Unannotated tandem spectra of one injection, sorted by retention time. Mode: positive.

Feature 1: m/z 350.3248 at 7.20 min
strong (>30%): 151.095 258.145 333.304 334.301
medium (5-30%): 89.056 107.071 113.132 117.072 127.151 133.089 152.101 196.981 207.034 235.087 257.105 267.098 291.220 293.095 303.173 333.403 335.752 348.336

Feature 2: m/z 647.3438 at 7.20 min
strong (>30%): 647.341
medium (5-30%): 285.145 297.180 301.193 439.331 527.392
weak (<5%): 133.087 167.069 173.105 187.141 215.147 245.129 248.248 270.200 338.109 371.226 439.299 440.813 472.318 501.348 528.547 540.326

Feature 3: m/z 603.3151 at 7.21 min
strong (>30%): 603.317
medium (5-30%): 163.074 177.127 183.141 198.138 239.183 274.264 285.192 285.286 327.199 329.126 336.116 375.170 378.318 407.220 435.354 455.377 483.372 523.427 524.435 533.307 584.430

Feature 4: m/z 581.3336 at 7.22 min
strong (>30%): 501.379
medium (5-30%): 89.059 93.967 131.088 193.106 227.070 245.247 247.175 257.029 328.794 391.276 393.174 397.338 398.355 434.260 439.762 502.377 539.310 556.663 576.842 579.374 579.424

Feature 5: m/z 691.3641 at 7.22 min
strong (>30%): 691.369
medium (5-30%): 125.003 163.077 177.111 184.076 192.090 195.063 227.127 245.110 247.178 285.222 285.286 355.257 363.150 364.321 571.421 571.465 572.423 590.431 637.444 689.415 689.512

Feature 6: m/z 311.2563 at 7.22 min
strong (>30%): 101.059 217.187 275.275 293.287 311.254
medium (5-30%): 85.099 109.097 111.076 113.133 121.063 135.120 154.167 158.049 167.147 171.143 209.188 210.195 213.180 217.078 229.214 256.229 292.225

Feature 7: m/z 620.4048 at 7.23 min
strong (>30%): 523.421 540.446
medium (5-30%): 85.105 133.085 169.100 177.116 178.123 185.128 191.111 283.178 285.266 307.201 327.202 335.188 365.240 407.240 418.924 428.376 524.428 537.267 541.452 542.435

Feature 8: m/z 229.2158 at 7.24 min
strong (>30%): 89.059 103.071 109.047 121.087 123.115 139.121 146.144 159.964 161.065 187.128 193.119 211.127 213.139 229.218
medium (5-30%): 134.093

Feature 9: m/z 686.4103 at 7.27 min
strong (>30%): 589.428
medium (5-30%): 104.103 125.130 149.098 187.155 207.028 209.115 227.132 231.147 301.210 303.107 306.195 307.299 367.157 379.363 387.209 504.392 590.433 605.403 618.421 637.450 684.446

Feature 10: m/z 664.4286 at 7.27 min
strong (>30%): 144.070 155.097 185.134 221.136 261.105 264.146 329.301 334.165 347.250 371.227 413.231 435.279 437.979 458.338 535.374 567.398 567.451 584.474 599.359 632.426 661.415 664.429

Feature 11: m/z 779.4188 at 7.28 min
strong (>30%): 779.416
medium (5-30%): 99.043 99.090 140.070 141.129 163.110 218.128 235.212 280.175 293.238 329.880 331.352 349.179 483.102 509.387 659.472 677.503 679.497 680.386 685.384 776.462 777.467

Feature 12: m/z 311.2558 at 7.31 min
strong (>30%): 311.256
medium (5-30%): 109.099 123.101 165.051 177.156 185.156 186.142 195.169 196.842 210.123 217.190 223.208 237.112 252.185 259.041 275.272 278.159 284.219 293.286 294.286 295.240 309.212

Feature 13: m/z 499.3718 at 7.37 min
strong (>30%): 125.079 128.150 133.083 144.027 166.117 168.047 175.096 206.102 210.114 215.126 227.091 259.197 297.739 309.197 331.228 374.265 395.224 490.981 491.866 493.822 496.419 497.354

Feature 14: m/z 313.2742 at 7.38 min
strong (>30%): 313.276
medium (5-30%): 113.141 144.108 149.061 167.149 205.153 239.244 253.215 261.105 286.193 289.164 293.289 295.923 311.255 311.737

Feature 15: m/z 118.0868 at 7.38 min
strong (>30%): 118.086
medium (5-30%): 97.182 99.947

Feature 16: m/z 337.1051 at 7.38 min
strong (>30%): 101.061 195.130 215.184 222.068 302.056 319.194 335.282 337.105
medium (5-30%): 255.031 283.211 283.238 319.286

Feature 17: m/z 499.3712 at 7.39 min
strong (>30%): 127.074 161.030 173.115 177.098 189.137 221.222 223.094 232.112 243.122 273.152 281.208 294.202 309.225 411.217 418.229 437.355 458.325 461.190 461.369 480.471 497.372 499.368

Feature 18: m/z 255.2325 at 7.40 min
strong (>30%): 97.068 99.076 111.084 111.116 113.099 113.940 117.024 119.042 121.102 126.097 136.124 139.114 144.108 151.095 163.078 195.008 195.180 199.178 219.214 237.228
medium (5-30%): 98.068 163.146

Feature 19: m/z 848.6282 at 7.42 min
strong (>30%): 848.631
medium (5-30%): 89.064 117.095 133.087 134.933 137.098 143.112 175.099 177.111 195.124 215.126 221.136 243.057 309.190 331.228 348.295 433.325 466.336 529.301 570.271 577.410 845.539

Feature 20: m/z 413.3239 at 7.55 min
strong (>30%): 413.326
medium (5-30%): 82.026 99.078 107.086 123.117 136.050 157.103 171.117 172.123 243.100 273.109 295.233 301.144 343.226 371.237 380.242 387.322 395.362 405.128 411.217 411.366 411.410

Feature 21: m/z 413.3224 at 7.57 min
strong (>30%): 413.319
medium (5-30%): 115.039 121.102 141.058 144.935 191.149 217.131 221.222 239.244 241.201 270.239 271.200 274.092 277.182 327.059 355.283 355.361 374.284 395.360 397.318 410.943 411.216

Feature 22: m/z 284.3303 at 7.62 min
strong (>30%): 284.331
medium (5-30%): 99.047 158.980 193.161 228.898 239.152 263.087 282.275

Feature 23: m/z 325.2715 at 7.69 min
strong (>30%): 325.271
medium (5-30%): 77.062 95.085 98.986 122.104 139.112 229.133 261.893 273.191 297.831 311.298 321.699 323.184 323.663
weak (<5%): 245.910 263.236 323.299

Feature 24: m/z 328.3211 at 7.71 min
strong (>30%): 117.072 171.136 253.092 275.279 289.269 298.892 308.282 308.984 311.288 328.324
medium (5-30%): 167.864 215.015 243.895 267.270 278.285 283.031 309.204
weak (<5%): 237.943 322.313

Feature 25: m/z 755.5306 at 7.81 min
strong (>30%): 115.116 144.079 199.129 228.168 265.155 310.216 327.210 331.166 390.997 409.302 477.343 489.406 716.988 720.467 723.926 724.949 732.927 733.436 745.477 752.602 753.079 755.524

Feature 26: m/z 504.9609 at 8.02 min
strong (>30%): 89.075 124.100 133.109 162.073 177.145 199.170 210.157 221.175 227.170 314.329 357.401 384.300 384.802 504.958
medium (5-30%): 80.070 97.118 184.091 265.212 300.283 320.319 502.897 503.388

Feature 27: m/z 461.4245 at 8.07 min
strong (>30%): 85.115 89.076 99.137 133.111 155.127 177.142 221.176 322.290 340.273 340.766 375.259
medium (5-30%): 97.116 102.087 149.065 188.135 199.163 210.157 234.177 341.271 351.274 357.427 458.366

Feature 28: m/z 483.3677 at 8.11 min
strong (>30%): 95.085 97.027 110.106 125.098 149.131 167.084 169.119 179.178 215.141 225.103 240.155 251.075 257.159 303.193 329.162 402.683 427.368 480.390 481.359 481.567 481.857 483.365

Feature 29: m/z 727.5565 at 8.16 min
strong (>30%): 87.043 89.062 125.132 133.088 171.141 177.111 221.141 265.165 313.307 327.210 503.313 665.333 683.523 686.419 725.512 727.559
medium (5-30%): 193.161 195.005 225.109 409.292 683.583 709.389

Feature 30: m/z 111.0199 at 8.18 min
strong (>30%): 91.502 99.515 108.518 109.514
medium (5-30%): 91.962 100.010

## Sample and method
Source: Homo sapiens
Acquired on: maXis
Extract: ethanol-water (1:1)
Clinical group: healthy
Material: skin swab
Method: C18 reverse phase, ESI positive, maXis
Title: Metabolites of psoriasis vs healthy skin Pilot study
